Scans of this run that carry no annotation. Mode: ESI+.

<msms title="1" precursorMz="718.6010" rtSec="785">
<Mz>166.1136 184.0798 252.2750 264.2776 264.3274 265.2831 266.2909 272.2656 282.2883 284.3041 327.2426 413.2804 506.5086 518.5076 519.2653 519.4974 520.5240 521.5083 536.5227 537.5262 538.5330 539.5404 540.5378 556.5447 557.5599 579.5422 698.5982 718.5960</Mz>
<I>7 100 7 51 7 18 19 20 11 13 8 7 7 24 6 12 13 8 12 11 52 24 11 13 8 12 8 9</I>
</msms>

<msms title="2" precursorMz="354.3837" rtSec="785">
<Mz>114.0956 116.0532 125.0102 134.0997 144.1447 165.1670 166.0674 170.9961 172.1746 175.1172 175.1514 184.0786 184.1075 214.2550 215.2250 219.8837 243.1718 263.2147 264.2701 284.3047 285.3079 287.8697 291.2488 307.1914 312.3565 333.3030 338.1909 354.3827</Mz>
<I>11 9 10 8 9 9 8 8 7 11 10 34 9 8 10 8 8 9 9 53 12 8 8 9 10 9 7 100</I>
</msms>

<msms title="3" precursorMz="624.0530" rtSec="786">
<Mz>393.9811 413.9883 415.9846 456.0021 476.0081 478.0048 540.0232 558.0341 622.0496 624.0526</Mz>
<I>4 3 3 3 4 7 16 4 100 3</I>
</msms>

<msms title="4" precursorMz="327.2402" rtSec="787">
<Mz>95.0929 109.0995 116.9779 121.1203 129.0719 130.1219 156.9859 162.1407 177.1721 202.8692 211.1037 216.8960 217.8885 222.8843 226.9666 227.8929 228.9023 230.8703 251.9167 261.1802 261.8906 267.1310 267.2415 284.2217 284.3189 285.2937 315.2846 327.2355</Mz>
<I>10 18 14 9 10 11 9 11 10 12 10 10 14 13 11 15 20 13 11 10 10 12 11 11 13 10 9 100</I>
</msms>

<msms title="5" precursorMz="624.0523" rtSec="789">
<Mz>393.9826 476.0050 478.0024 540.0224 558.0345 622.0482 624.0559</Mz>
<I>3 4 7 12 5 100 3</I>
</msms>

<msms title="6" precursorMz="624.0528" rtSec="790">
<Mz>331.9649 393.9814 413.9895 415.9861 476.0070 478.0033 540.0244 558.0331 622.0483 624.0517</Mz>
<I>3 4 3 3 4 7 16 5 100 3</I>
</msms>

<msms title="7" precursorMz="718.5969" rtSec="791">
<Mz>124.0960 125.0068 138.0950 184.0790 240.2695 249.2544 252.2638 264.2758 272.2684 283.2908 284.3039 285.3084 294.2924 377.8437 413.2853 441.2460 506.3781 506.5186 517.2155 519.2699 519.5119 536.5150 538.5257 539.5387 548.4593 556.5463 579.5458 580.5571</Mz>
<I>6 10 6 100 6 6 6 19 8 7 10 7 6 6 6 6 6 8 6 8 12 7 22 7 6 13 8 8</I>
</msms>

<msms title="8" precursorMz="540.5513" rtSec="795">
<Mz>102.0962 129.0741 152.0810 160.9910 168.1459 192.8779 215.9484 220.1045 225.0718 225.2478 256.2690 257.2750 264.2752 274.2822 282.2865 284.2801 284.3022 295.2035 298.2819 303.9525 308.9598 311.3011 312.3076 315.8706 497.2860 498.2958 503.3498 540.5503</Mz>
<I>13 13 11 13 13 11 12 13 16 11 100 17 30 11 22 40 28 12 11 11 11 68 42 12 30 17 11 58</I>
</msms>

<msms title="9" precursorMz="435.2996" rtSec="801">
<Mz>95.0889 95.8658 107.0892 110.1094 113.0036 134.9893 137.0046 143.0105 145.1077 151.0229 168.9587 169.0316 170.0482 187.0505 209.0510 209.2302 211.0684 321.1917 324.2123 358.1688 371.1693 388.3869 389.3394 396.4314 419.3926 420.4162 433.1285 433.3105</Mz>
<I>8 8 8 6 81 8 8 8 7 7 7 100 7 7 10 8 7 7 6 8 8 6 7 6 8 7 6 8</I>
</msms>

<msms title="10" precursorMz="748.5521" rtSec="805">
<Mz>104.0055 125.0016 133.1057 143.0889 146.1142 163.1621 171.1214 184.0788 239.9040 262.2763 266.2851 279.2773 284.3011 311.3048 312.1471 348.7294 364.2739 385.2845 386.2890 391.3658 605.5631 606.5760 607.5646 609.5139 609.5475 610.5816 738.9661 746.5869</Mz>
<I>6 7 7 5 9 5 5 100 5 6 6 11 10 5 5 5 12 35 26 5 9 7 7 8 10 7 5 5</I>
</msms>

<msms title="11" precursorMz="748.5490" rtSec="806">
<Mz>91.0618 103.0731 107.0844 120.0984 129.0803 131.0884 133.1050 137.1317 147.1221 155.0193 169.1111 184.0787 185.0729 185.0912 187.1537 266.2921 279.2702 354.2931 364.2688 365.2727 385.2855 386.2816 387.2887 605.5688 607.5287 609.5380 611.5660 746.6193</Mz>
<I>5 5 5 5 6 6 15 5 7 5 7 100 9 6 6 5 13 7 14 5 43 16 9 5 7 10 5 7</I>
</msms>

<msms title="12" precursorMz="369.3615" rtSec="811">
<Mz>93.0713 95.0876 105.0734 107.0874 109.1047 119.0873 121.1065 123.1208 133.1056 135.1201 145.1036 147.1205 149.1358 150.1364 159.1211 161.1354 175.1563 177.1677 183.1908 193.1975 201.1692 215.1850 216.1840 243.2160 257.2218 273.2657 327.2336 369.3589</Mz>
<I>13 20 26 16 22 19 21 17 33 47 24 100 34 14 10 44 33 17 13 10 11 13 10 10 13 11 21 24</I>
</msms>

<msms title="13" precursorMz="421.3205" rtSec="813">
<Mz>98.9889 113.0001 145.0209 149.0280 149.0994 155.0217 169.0691 172.9944 185.0461 188.9973 218.9194 231.1772 241.2089 246.1706 255.1425 272.1112 287.1667 292.2858 293.1564 309.1935 310.1970 338.2142 341.2038 357.2575 365.2584 366.2614 406.2937 421.3195</Mz>
<I>7 7 7 21 6 8 7 6 6 6 8 7 6 7 6 7 7 7 7 20 6 6 7 7 36 25 6 100</I>
</msms>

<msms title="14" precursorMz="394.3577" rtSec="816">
<Mz>106.0682 134.1004 135.1039 149.0263 251.1745 252.1870 282.2325 322.2599 323.2677 324.2744 394.3575</Mz>
<I>1 20 1 1 1 1 1 7 6 1 100</I>
</msms>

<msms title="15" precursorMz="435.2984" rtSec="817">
<Mz>97.0663 97.1093 113.0029 119.0938 133.0743 149.0291 166.9951 167.0413 169.0308 170.0351 171.0420 181.0018 183.2202 184.8952 193.0596 212.1380 227.0614 238.0553 285.1921 287.2547 299.2840 300.8300 343.2561 373.3197 387.3210 389.0796 394.4421 397.3768</Mz>
<I>8 9 100 7 7 18 8 7 94 10 7 7 8 10 8 8 8 8 9 9 7 7 7 9 7 7 11 8</I>
</msms>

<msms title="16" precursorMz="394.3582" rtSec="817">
<Mz>134.1012 135.1030 148.1151 149.0296 170.1047 251.1763 252.1889 261.1088 282.2263 322.1948 322.2630 323.2684 324.2722 337.2758 392.3972 394.3586</Mz>
<I>16 3 1 1 1 1 1 1 1 1 10 6 1 1 1 100</I>
</msms>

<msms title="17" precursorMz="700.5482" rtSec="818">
<Mz>97.0696 124.0889 124.1200 135.1205 135.1578 140.0755 151.1554 177.1266 184.0786 204.1916 211.1117 215.0667 219.2290 266.2928 279.2749 284.3181 285.3145 306.2901 337.2831 338.2943 339.2988 364.2666 365.2753 373.0976 390.9880 532.4957 559.5236 560.5093</Mz>
<I>15 10 8 12 9 8 7 7 18 9 8 8 8 15 13 8 8 9 100 17 9 25 10 10 8 8 11 8</I>
</msms>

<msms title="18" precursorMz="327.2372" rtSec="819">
<Mz>107.0662 107.0929 121.8558 123.9227 135.0812 141.0698 145.1023 155.0856 158.1179 162.9102 165.1123 179.0547 190.1317 210.8860 215.8948 223.1187 233.9052 235.9046 238.1348 256.3092 266.2791 268.1768 280.7691 285.2278 302.2277 325.2253 325.2935 327.2381</Mz>
<I>8 11 10 11 10 9 9 11 12 8 11 11 12 8 10 12 10 9 8 11 9 8 9 10 10 19 10 100</I>
</msms>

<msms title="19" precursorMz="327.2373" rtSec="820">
<Mz>97.0657 116.9723 125.0999 126.0309 135.0457 139.1186 144.0881 149.1335 151.0370 160.1079 173.1427 174.1039 185.0127 186.2287 199.9074 207.1347 210.8994 215.8892 227.0900 234.9026 247.8783 261.9084 265.2570 268.1819 282.2684 285.2903 325.2127 327.2354</Mz>
<I>11 10 13 9 11 10 11 11 12 9 9 9 10 12 9 10 10 9 8 10 8 9 9 11 9 9 15 100</I>
</msms>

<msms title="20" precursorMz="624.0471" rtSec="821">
<Mz>393.9774 476.0049 477.9999 540.0173 558.0283 622.0425 624.0479</Mz>
<I>4 4 6 16 5 100 3</I>
</msms>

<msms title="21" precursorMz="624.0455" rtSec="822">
<Mz>393.9768 455.9978 476.0045 477.9984 540.0161 558.0277 622.0397 624.0441</Mz>
<I>4 4 3 6 15 4 100 3</I>
</msms>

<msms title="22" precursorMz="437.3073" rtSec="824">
<Mz>94.9905 97.1022 98.9860 113.0018 115.0042 122.1046 130.0879 149.0263 150.0267 151.0158 151.1117 169.0275 170.0342 173.0081 174.9956 179.1164 184.8930 190.9004 221.1046 285.1425 295.1030 307.2207 312.1774 331.1376 367.2423 367.3210 391.3284 435.3595</Mz>
<I>8 7 7 100 9 8 7 9 8 8 8 64 9 7 7 9 9 10 7 9 8 10 7 7 12 9 8 8</I>
</msms>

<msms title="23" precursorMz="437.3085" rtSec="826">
<Mz>94.9939 98.9839 107.0829 107.9671 109.1040 113.0013 113.0614 114.0039 114.0421 139.0175 149.0269 169.0279 170.0245 179.0570 181.1351 195.0552 219.0718 256.1776 270.3231 299.1412 367.2492 378.3845 391.1142 394.4233 395.2646 399.2621 435.2362 435.3647</Mz>
<I>15 8 10 8 10 47 8 7 9 8 20 100 9 7 9 12 7 8 12 8 13 8 8 15 7 8 10 8</I>
</msms>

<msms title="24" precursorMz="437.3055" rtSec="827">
<Mz>88.8837 94.9918 97.0993 98.9869 111.1249 113.0001 115.0030 121.1104 128.0924 131.0815 143.0069 149.0331 169.0275 170.0231 190.8957 193.0531 202.9274 206.2025 209.0524 210.0480 212.0636 237.1092 237.9272 247.1737 262.9461 322.2317 325.2073 395.3574</Mz>
<I>9 9 11 15 9 100 13 10 9 9 8 10 95 11 9 22 10 10 11 8 11 10 9 9 11 9 11 9</I>
</msms>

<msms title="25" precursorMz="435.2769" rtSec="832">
<Mz>94.9879 109.0963 112.9968 130.9982 135.1277 149.0225 150.0231 158.9660 169.0229 170.0225 171.0411 213.0053 214.0830 236.2037 239.2254 249.2556 266.9442 281.2383 298.1489 302.0572 325.1050 325.2341 356.2525 364.2517 377.2168 381.2968 411.0554 420.3195</Mz>
<I>11 9 85 11 12 22 12 11 100 20 13 12 9 9 9 9 10 9 12 11 11 11 13 13 9 10 12 10</I>
</msms>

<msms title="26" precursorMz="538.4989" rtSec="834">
<Mz>252.2588 253.2644 256.2534 264.2585 265.2624 266.2654 282.2683 283.2736 520.4860</Mz>
<I>12 5 5 100 21 4 21 8 5</I>
</msms>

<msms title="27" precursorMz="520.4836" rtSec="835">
<Mz>97.1021 147.0062 151.0658 157.1305 166.0951 167.0520 168.0220 190.8908 191.1744 194.9881 208.9209 250.2379 251.0334 252.2550 264.2563 265.2608 266.2661 282.2680 284.8116 307.0950 308.0977 330.9436 339.1662 347.1579 363.1541 380.4692 419.2044 496.8298</Mz>
<I>3 3 3 3 3 3 3 5 3 4 4 5 5 14 100 21 4 14 4 3 3 3 4 3 4 3 3 3</I>
</msms>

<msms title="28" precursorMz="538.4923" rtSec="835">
<Mz>252.2572 264.2570 265.2591 282.2661 283.2677 520.4807</Mz>
<I>16 100 23 18 5 4</I>
</msms>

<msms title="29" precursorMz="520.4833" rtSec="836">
<Mz>252.2569 264.2549 264.3006 265.2596 282.2656 283.2670 363.1572</Mz>
<I>15 100 3 20 26 4 4</I>
</msms>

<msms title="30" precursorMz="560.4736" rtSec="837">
<Mz>102.0705 127.0573 141.0520 149.0130 149.9267 182.8996 201.0774 204.1046 216.8726 219.0324 219.9069 223.1108 248.0330 251.0393 307.1001 321.2126 363.2255 399.3220 401.1750 405.3622 440.4760 448.4589 489.1584 510.1373 518.3724 557.4099 558.3929 560.4706</Mz>
<I>8 7 6 8 7 5 6 6 8 5 9 7 6 12 6 6 6 7 7 8 5 8 7 5 7 18 6 100</I>
</msms>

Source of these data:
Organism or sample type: Homo sapiens
Acquired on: maXis
Study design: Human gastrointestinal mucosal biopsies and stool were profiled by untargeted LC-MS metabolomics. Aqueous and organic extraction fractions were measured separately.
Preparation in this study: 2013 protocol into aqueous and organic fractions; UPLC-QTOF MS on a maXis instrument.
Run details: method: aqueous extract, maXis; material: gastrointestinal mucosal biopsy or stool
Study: Human dataset
Keywords: Human, Gastrointestinal tract
